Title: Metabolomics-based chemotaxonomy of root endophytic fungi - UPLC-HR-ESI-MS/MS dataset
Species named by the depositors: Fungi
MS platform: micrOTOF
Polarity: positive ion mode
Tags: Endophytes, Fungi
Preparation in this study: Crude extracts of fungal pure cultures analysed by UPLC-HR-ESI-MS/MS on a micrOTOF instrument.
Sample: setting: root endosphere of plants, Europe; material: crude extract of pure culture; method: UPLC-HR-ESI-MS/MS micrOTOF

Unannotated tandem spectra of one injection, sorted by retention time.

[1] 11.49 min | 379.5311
m/z (Th)  I
157.0945  100.00
159.1066  93.36
145.0908  44.92
107.0899  40.23
143.0783  34.38
117.0649  32.81
105.0687  28.52
109.0971  28.12
147.1174  24.22
171.1089  24.22
213.9951  24.22
121.0912  23.44
119.0869  22.66
123.1193  21.88
253.1844  19.53
131.0801  19.14
149.1580  17.97

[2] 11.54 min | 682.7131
m/z (Th)  I
210.1385  100.00
411.6749  94.14
228.1577  69.29
200.1606  63.38
321.3285  46.41
167.1363  44.43
253.1945  42.48
322.3083  41.82
411.7522  41.82
342.2177  34.64
649.9614  31.37
97.1016   30.05
143.1011  29.42
488.3445  28.76
678.5220  28.10
101.0778  26.15
235.1363  24.18
97.0953   22.88
165.1144  22.88
181.1120  22.22
277.1927  22.22
283.2097  22.22

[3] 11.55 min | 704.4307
m/z (Th)  I
704.4230  100.00
210.1478  78.76
228.1481  75.29
411.6749  40.16
348.3187  32.42
411.7522  29.35
201.1591  25.88
211.1525  24.71
649.8318  24.71
348.3424  21.62
342.1824  19.30
649.9614  15.44
182.1477  15.06

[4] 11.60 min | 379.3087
m/z (Th)  I
157.0945  100.00
157.1025  67.77
159.1147  65.58
157.0866  63.33
187.1442  60.01
211.1432  52.25
159.1066  50.00
95.0784   46.66
177.1679  46.66
275.1663  46.66
154.0845  43.33
187.1529  43.33
101.0523  42.21
95.1031   41.11
131.0146  41.11
183.1175  41.11
159.1227  39.99
211.1525  39.99
285.2548  39.99
152.9514  38.89
158.9705  38.89
171.1172  38.89

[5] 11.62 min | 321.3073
m/z (Th)  I
102.1277  100.00
102.1212  86.67
95.0845   79.15
102.1341  77.49
95.0907   59.18
102.1405  58.35
95.0784   55.81
102.1148  45.00
213.0856  44.17
97.0578   33.33
213.0764  30.83
213.0949  30.00
97.0640   29.17
149.1192  23.33
95.0969   22.50
119.0869  22.50
245.1447  22.50
97.1016   21.67
105.0752  21.67
116.9619  21.67
116.9688  21.67
131.0801  21.67

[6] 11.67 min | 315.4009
m/z (Th)  I
102.1277  100.00
102.1212  91.60
102.1341  59.18
102.1148  40.31
145.0984  32.98
131.0801  31.42
171.1089  29.83
171.1172  27.76
287.9642  27.76
145.0908  26.71
131.0874  26.17
287.9535  23.03
95.0722   21.98
102.1405  21.98
95.0784   20.95
131.0728  20.42
227.1515  20.42
227.1611  20.42
135.0802  18.85
145.1061  18.32
135.0875  17.80
135.1097  17.27

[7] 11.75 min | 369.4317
m/z (Th)  I
109.0971  100.00
109.0905  72.41
110.0611  70.70
109.1038  67.24
110.0544  65.53
189.0430  63.77
205.1874  63.77
185.1254  62.06
121.0982  60.35
140.0257  60.35
107.0045  58.64
206.1438  58.64
195.1250  56.88
97.0953   55.18
188.1186  55.18
239.1853  55.18
106.9979  53.47
155.9744  53.47
140.0182  51.71
148.9952  51.71
159.1066  51.71
171.1172  51.71

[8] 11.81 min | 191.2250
m/z (Th)  I
158.0749  100.00
116.0296  96.78
95.0784   77.44
158.0829  74.17
116.0365  70.95
117.0718  70.95
129.1026  64.50
129.1098  64.50
158.0669  64.50
163.0886  64.50
130.0641  58.06
163.0968  58.06
117.0649  54.83
95.0845   51.61
116.0228  51.61
130.0714  48.39
95.0722   45.17
116.0570  41.94
155.8951  38.72

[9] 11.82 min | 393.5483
m/z (Th)  I
209.1271  100.00
157.0945  81.40
109.0971  78.91
250.1719  71.58
95.0845   70.61
95.0784   64.70
173.0918  53.42
249.1583  52.44
155.0794  48.54
95.0907   45.58
211.1432  45.58
223.1397  45.09
237.1467  45.09
376.2986  43.14
375.3014  38.23
213.1227  35.79
145.0984  33.81
159.1066  33.81
95.0722   32.84
213.1505  32.84
123.1193  31.86

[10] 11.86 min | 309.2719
m/z (Th)  I
109.0905  100.00
109.0971  95.21
145.0984  88.09
145.0908  78.56
95.0783   73.83
133.1019  70.21
109.1037  69.04
133.0946  64.31
95.0722   61.91
145.1061  61.91
97.1016   58.35
97.0953   57.13
109.0838  57.13
95.0845   53.56
145.0831  52.39
171.1089  50.00
109.1104  47.61
197.1262  40.48
133.1092  39.28
120.0731  36.91
123.1264  36.91
158.0909  36.91

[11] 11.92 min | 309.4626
m/z (Th)  I
109.0971  100.00
97.0703   97.80
95.0845   91.31
97.0640   86.96
109.1037  73.93
114.0950  73.93
171.1089  73.93
171.1172  69.58
185.0908  69.58
232.1271  65.23
149.1270  63.04
171.0341  63.04
185.0822  63.04
95.0907   60.89
97.0765   58.69
107.0965  58.69
237.1663  58.69
95.0783   56.54
183.1003  56.54
237.1761  56.54
105.0297  54.35
109.0905  54.35

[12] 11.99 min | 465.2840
m/z (Th)  I
411.6749  100.00
465.2838  89.65
109.0971  70.70
411.7522  62.06
109.0905  52.59
109.1037  43.97
411.7264  37.94
163.1130  33.62
389.2078  31.88
137.1176  31.03
121.0633  30.18
177.1510  30.18
189.1566  30.18
109.9478  29.32
163.1211  29.32
463.2722  29.32
463.2859  29.32
151.1112  28.44
191.0567  28.44
270.2267  27.59
284.1617  27.59
119.0730  26.73

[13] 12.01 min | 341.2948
m/z (Th)  I
95.0845   100.00
97.1016   71.34
95.0907   69.53
95.0783   67.68
97.0953   65.23
107.0899  49.39
111.1163  48.17
97.1078   43.90
107.0833  42.68
301.2404  37.79
111.1096  36.60
111.1230  35.99
97.0891   34.16
98.1055   32.93
107.0965  30.49
301.2514  28.66
98.0992   26.83
95.0969   25.00
301.2294  23.78
107.0767  21.95
128.9583  21.95
135.1318  21.95

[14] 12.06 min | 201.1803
m/z (Th)  I
155.0715  100.00
102.1212  85.69
115.9681  85.69
95.0783   74.27
105.0557  65.72
95.0845   57.13
95.0722   42.85

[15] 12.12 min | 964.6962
m/z (Th)  I
942.1564  100.00
942.1954  97.02
942.3123  91.41
147.0558  55.62
411.6749  49.24
133.0872  45.53
341.0086  45.53
355.0478  37.70
310.2686  34.69
649.8318  32.84
149.0417  30.59
281.0549  29.86
411.7522  26.86
429.0836  25.37
113.1337  24.26
489.3415  22.01
359.0199  21.26
177.1088  19.78
541.3573  19.78

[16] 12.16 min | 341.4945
m/z (Th)  I
99.0070   100.00
99.0007   93.60
95.0783   81.59
95.0845   81.59
99.0134   57.91
95.0907   51.12
95.0722   43.60
98.9944   42.85
109.0971  34.20
109.1037  33.08
99.0197   30.83
97.1016   27.08
97.0953   24.82
95.0969   23.30
109.1104  19.54
100.0080  19.18
119.0869  19.18
119.0800  18.80
99.0260   18.04
109.0905  17.66
97.1078   15.42
95.1031   14.66

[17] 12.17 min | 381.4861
m/z (Th)  I
95.0845   100.00
95.0907   83.35
109.1037  82.71
95.0783   75.93
96.0904   61.72
157.0945  60.50
96.0842   58.01
110.1011  55.57
95.0969   50.00
226.1858  40.11
253.1843  33.33
117.0649  30.86
211.1617  29.00
237.1565  29.00
96.0966   27.78
149.1270  27.78
160.1015  26.54
95.0722   25.32
96.0780   25.32
97.1016   25.32
95.1031   23.46
135.1244  23.46

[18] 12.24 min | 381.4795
m/z (Th)  I
102.1277  100.00
157.0945  98.93
95.0845   84.23
95.0783   66.31
143.0859  65.28
211.1432  65.28
252.1748  65.28
95.0907   56.84
158.0989  56.84
253.1945  54.74
133.1019  48.41
107.0899  47.36
185.1254  45.26
145.0908  43.16
171.1338  42.11
97.0953   37.89
121.1122  35.79
159.1147  35.79
131.0874  34.74
199.1375  33.69

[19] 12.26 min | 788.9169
m/z (Th)  I
133.0872  100.00
177.1088  65.33
411.6749  53.47
411.7522  53.47
433.3037  52.49
381.2799  47.02
411.3141  37.62
134.0855  35.64
649.8318  35.64
785.5184  35.64
131.0801  33.67
117.0924  33.18
671.4435  30.20
221.1235  24.76
542.0372  24.26
732.4584  23.27
273.2103  22.28

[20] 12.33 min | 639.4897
m/z (Th)  I
411.6749  100.00
411.7522  89.31
339.2868  84.81
339.2985  80.37
339.2751  61.62
133.0872  56.25
133.0946  52.69
339.3102  52.69
133.0799  50.88
341.3019  37.50
191.1094  35.72
125.0932  34.81
133.1019  34.81
339.2634  34.81
97.1016   33.94
124.0796  31.25
117.0855  29.47
135.1097  29.47
492.4935  29.47
315.2216  28.56
107.0833  27.69
191.1182  27.69

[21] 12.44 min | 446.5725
m/z (Th)  I
377.3095  100.00
159.1147  92.63
442.3533  55.86
411.6749  36.77
149.1270  36.40
378.3094  32.35
157.1025  31.62
133.0946  30.15
147.0558  25.73
411.7522  25.00
107.0833  23.16
123.1123  22.06
443.3824  20.96
442.2999  20.59
97.1016   20.21
147.1097  19.48
324.9818  19.12
207.0292  16.91

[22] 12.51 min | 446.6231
m/z (Th)  I
95.0845   100.00
159.1147  91.11
411.6749  83.89
159.1066  79.83
95.0783   68.55
109.0971  68.55
95.0907   66.11
411.7522  64.50
97.0953   58.89
99.1145   58.06
97.1016   56.45
159.1227  54.83
111.1096  54.05
109.1037  50.83
111.1163  49.19
109.0905  48.39
121.0982  48.39
97.0891   46.78
133.0946  45.97
409.3330  43.55
99.1082   42.75
147.0634  42.75

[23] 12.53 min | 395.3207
m/z (Th)  I
251.1673  100.00
159.1066  87.06
157.0945  81.84
209.1271  77.78
211.1432  72.95
250.1618  69.63
223.1397  57.03
235.1363  55.57
95.0845   52.25
195.1073  50.73
171.1089  48.14
197.1262  47.41
208.1089  45.56
109.1037  44.82
95.0783   41.11
121.1052  37.77
95.0907   34.81
107.0833  33.33
227.1324  33.33
184.1158  32.59

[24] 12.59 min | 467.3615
m/z (Th)  I
467.3547  100.00
467.3685  84.08
411.6749  81.84
166.1197  62.11
166.1115  59.86
411.7522  57.57
228.1576  42.43
208.1272  41.67
208.1364  41.67
164.1040  40.16
192.1380  38.65
105.0622  34.08
164.1122  34.08
192.1468  31.05
228.1672  30.30
190.1098  29.54
228.1481  29.54
166.1033  27.27
198.0546  26.51
166.1279  25.76
105.0687  25.00
109.1037  24.24

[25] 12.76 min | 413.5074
m/z (Th)  I
173.0918  100.00
411.3399  83.94
191.1006  72.02
411.6749  62.16
411.7522  47.66
156.9911  45.07
410.4645  44.04
173.1252  34.72
123.1123  30.57
162.1249  24.87
111.0694  23.83
195.1161  23.83
311.2986  22.80
411.7264  22.80
107.0702  21.77
270.2267  21.77
187.1355  21.24
149.1347  20.73
163.0967  19.17
165.0736  19.17
135.1023  18.65

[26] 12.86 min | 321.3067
m/z (Th)  I
102.1277  100.00
95.0845   14.93
95.0907   14.55
95.0783   13.06
103.1249  12.31
145.0067  11.57
189.0605  10.82
135.1097  10.08
210.1938  8.58
95.0969   7.84
185.0908  7.84
95.0722   7.09
123.1123  6.71
131.0801  6.34
312.8806  5.97

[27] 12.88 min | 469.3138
m/z (Th)  I
411.6749  100.00
411.7522  95.46
102.1212  62.48
438.2887  44.31
95.0783   39.77
95.0845   37.49
466.3256  35.22
184.1330  32.95
436.3098  32.95
411.7264  31.83
256.2352  29.56
467.4508  29.56
113.0864  28.41
113.0324  27.28
97.1016   26.14
379.3107  25.00

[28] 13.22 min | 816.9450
m/z (Th)  I
133.0872  100.00
411.6749  71.78
813.5686  42.94
411.7522  41.02
649.8642  41.02
349.8018  36.55
131.0728  28.20
649.9614  28.20
157.0945  27.56
814.5471  27.56
139.1403  26.29
157.1104  26.29
411.7264  25.63

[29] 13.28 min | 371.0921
m/z (Th)  I
102.1212  100.00
239.1460  44.12
301.0420  44.12
121.0982  39.70
261.1997  35.30
102.0956  30.88
102.9186  20.59
267.0000  20.59

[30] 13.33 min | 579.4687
m/z (Th)  I
411.6749  100.00
577.3868  88.87
411.7522  66.65
133.0872  56.49
269.2462  48.14
134.0855  46.29
267.1245  46.29
154.0845  34.25
102.1405  31.47
309.2738  31.47
117.0718  30.57
177.0919  29.64
528.4902  29.64

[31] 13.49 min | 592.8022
m/z (Th)  I
411.6749  100.00
102.1212  72.41
355.0717  63.77
377.3095  57.76
378.3094  53.47
281.2466  48.27
411.7522  41.38
590.4310  36.21
99.1145   35.35
113.0999  31.88
159.1066  28.44
297.2743  28.44
292.2586  26.73

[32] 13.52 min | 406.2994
m/z (Th)  I
122.9221  100.00
170.0968  100.00
153.0456  91.65
406.2934  89.60
204.0972  68.75
219.0883  62.50
253.0328  62.50
345.2555  62.50
190.1536  54.15
333.1498  54.15
164.1040  52.10
379.2735  52.10
240.1193  47.92
320.3047  45.83
207.1206  41.67
254.1149  41.67

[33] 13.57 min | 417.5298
m/z (Th)  I
411.6749  100.00
411.7522  74.07
149.0184  67.58
149.0262  51.86
158.9865  43.53
149.0107  37.04
411.7264  33.33
340.3522  30.57
158.9785  29.64
340.3639  28.71
157.0945  27.78
161.0592  26.86
163.0481  26.86
95.0907   25.93
163.0400  25.93
137.1027  25.00
158.9945  25.00
157.1025  22.22
406.0246  22.22
149.0339  21.30
161.0673  20.37
227.0558  20.37

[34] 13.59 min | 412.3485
m/z (Th)  I
157.1025  100.00
378.3094  97.67
378.3218  95.41
157.0945  88.50
157.1104  52.86
378.3341  50.57
377.3095  48.27
378.2971  48.27
377.3218  45.98
157.0866  43.68
219.1824  37.93
224.1464  36.77
197.1172  35.64
158.9785  34.48
197.1262  34.48
408.3185  34.48
149.1270  33.34
263.1741  33.34
159.1146  32.18
160.1096  32.18
408.3313  31.03
159.1227  29.89

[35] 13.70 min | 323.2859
m/z (Th)  I
186.2158  100.00
186.2244  83.35
186.2071  66.65
139.0280  48.14
186.2331  46.29
139.0355  42.60
312.8581  22.22
312.8806  22.22
139.0205  20.37

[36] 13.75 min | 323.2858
m/z (Th)  I
186.2158  100.00
102.1212  83.79
216.8942  83.79
299.0618  81.10
115.9612  62.16
139.0504  59.47
